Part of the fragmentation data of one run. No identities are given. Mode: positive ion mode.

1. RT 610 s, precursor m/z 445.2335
140.0479 : 140
140.1531 : 120
165.0891 : 120
276.9662 : 180
341.1957 : 200
399.2353 : 125
400.2375 : 190
443.1308 : 165
443.3256 : 999
443.3792 : 230

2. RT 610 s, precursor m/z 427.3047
147.1171 : 59
149.0585 : 59
165.0900 : 93
173.1303 : 77
265.0406 : 72
267.2685 : 85
270.2517 : 69
317.2461 : 56
425.2175 : 93
427.2996 : 999

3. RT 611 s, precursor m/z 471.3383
154.9886 : 682
155.0058 : 560
258.2480 : 536
354.8124 : 536
427.2766 : 633
468.3213 : 999
469.2710 : 511
469.3586 : 804
469.4424 : 682
469.4815 : 585

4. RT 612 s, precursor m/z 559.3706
87.0393 : 999
165.0922 : 870
203.1264 : 353
292.1585 : 353
457.2747 : 482
499.2887 : 400
512.4470 : 400
515.3129 : 811
556.4005 : 599
557.5333 : 388

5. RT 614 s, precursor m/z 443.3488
88.0442 : 415
227.1806 : 441
244.1542 : 363
251.0581 : 415
254.0804 : 324
341.1934 : 545
357.2024 : 337
399.2460 : 999
417.3073 : 363
441.3238 : 480

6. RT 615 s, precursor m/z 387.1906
123.1174 : 86
135.9678 : 106
283.1467 : 163
323.9581 : 110
325.1228 : 86
341.1954 : 475
357.2805 : 77
385.2525 : 999

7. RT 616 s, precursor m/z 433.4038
85.0263 : 34
85.1061 : 46
98.9835 : 999
115.9668 : 45
116.9954 : 182
149.1362 : 35
225.1194 : 37
267.1794 : 61
431.3540 : 84
433.4102 : 151

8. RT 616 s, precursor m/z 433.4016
98.9822 : 999
113.1330 : 32
116.9940 : 119
167.0752 : 53
189.0823 : 37
242.2874 : 29
267.1705 : 43
430.3119 : 37
431.3513 : 62
433.4030 : 137

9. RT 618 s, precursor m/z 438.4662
87.0414 : 150
94.8995 : 87
98.9832 : 799
99.1180 : 69
116.9988 : 187
203.1757 : 81
270.2802 : 78
314.0165 : 78
395.0243 : 66
438.4698 : 999

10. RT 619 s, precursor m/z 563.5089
171.1345 : 53
199.1677 : 46
263.2361 : 104
282.2765 : 70
311.3002 : 59
327.3422 : 61
515.3152 : 100
545.4899 : 70
560.3830 : 202
561.3246 : 999

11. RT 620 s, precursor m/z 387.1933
137.1429 : 293
220.9456 : 147
231.1374 : 256
271.1549 : 165
341.1922 : 550
343.2050 : 211
385.2234 : 302
385.2594 : 999

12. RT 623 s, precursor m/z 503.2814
84.0353 : 39
433.1110 : 44
443.2948 : 54
457.2603 : 102
459.2861 : 50
500.4228 : 58
501.3419 : 87
501.3804 : 77
501.5091 : 54
503.2829 : 999

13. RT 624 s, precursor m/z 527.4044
86.1039 : 78
144.1020 : 201
161.0563 : 291
411.3224 : 117
412.3293 : 112
453.0958 : 78
525.2844 : 472
525.3542 : 205
525.4240 : 86
527.4044 : 999

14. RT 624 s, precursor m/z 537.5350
281.2878 : 87
281.3163 : 122
282.2805 : 999
283.2852 : 94
336.8182 : 97
377.1424 : 85
478.2798 : 92
534.4027 : 122
535.4640 : 106
537.5387 : 621

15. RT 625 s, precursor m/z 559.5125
87.0418 : 80
107.0835 : 52
165.0881 : 122
515.2956 : 68
515.3278 : 91
550.3301 : 65
557.3536 : 72
557.4583 : 85
557.5004 : 62
559.5187 : 999

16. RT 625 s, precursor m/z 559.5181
87.0409 : 53
99.0740 : 30
145.0909 : 76
166.0952 : 39
183.0587 : 31
515.3206 : 47
556.3592 : 43
557.3234 : 38
557.4054 : 46
559.5184 : 999

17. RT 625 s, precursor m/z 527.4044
161.0562 : 151
162.0592 : 74
355.1446 : 82
411.3300 : 82
417.2587 : 96
524.2508 : 88
524.3253 : 106
524.8291 : 120
525.2899 : 457
527.4028 : 999

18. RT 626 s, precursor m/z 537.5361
281.2958 : 185
282.2793 : 999
283.2805 : 175
284.2774 : 27
299.3032 : 151
300.3064 : 41
310.3124 : 46
537.5377 : 601

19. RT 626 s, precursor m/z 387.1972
89.0586 : 55
91.0528 : 55
212.0996 : 36
312.7217 : 45
341.1695 : 36
384.2560 : 28
385.1878 : 33
385.2578 : 226
385.2943 : 45
387.1971 : 999

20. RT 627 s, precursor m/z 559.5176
87.0419 : 11
144.0955 : 10
240.8222 : 10
337.1276 : 8
399.2101 : 8
505.5862 : 9
515.3231 : 26
516.3211 : 9
556.3753 : 16
559.5182 : 999

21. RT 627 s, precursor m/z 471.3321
86.1058 : 73
107.0835 : 67
153.0882 : 43
165.0951 : 78
255.2325 : 50
450.7927 : 52
468.4118 : 71
469.1769 : 67
469.3552 : 52
471.3281 : 999

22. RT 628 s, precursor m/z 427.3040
84.0554 : 64
87.0418 : 92
201.1543 : 84
244.0809 : 73
337.1467 : 70
379.3245 : 103
394.7495 : 81
425.2188 : 87
425.3308 : 56
427.3037 : 999

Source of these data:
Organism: Homo sapiens
Acquired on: maXis
Study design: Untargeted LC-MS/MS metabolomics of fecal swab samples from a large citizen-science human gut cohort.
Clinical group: unhealthy (not otherwise specified)
Material: feces
Extract: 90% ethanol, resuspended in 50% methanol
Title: AmericanGut3K dataset
Keywords: Fecal
Repository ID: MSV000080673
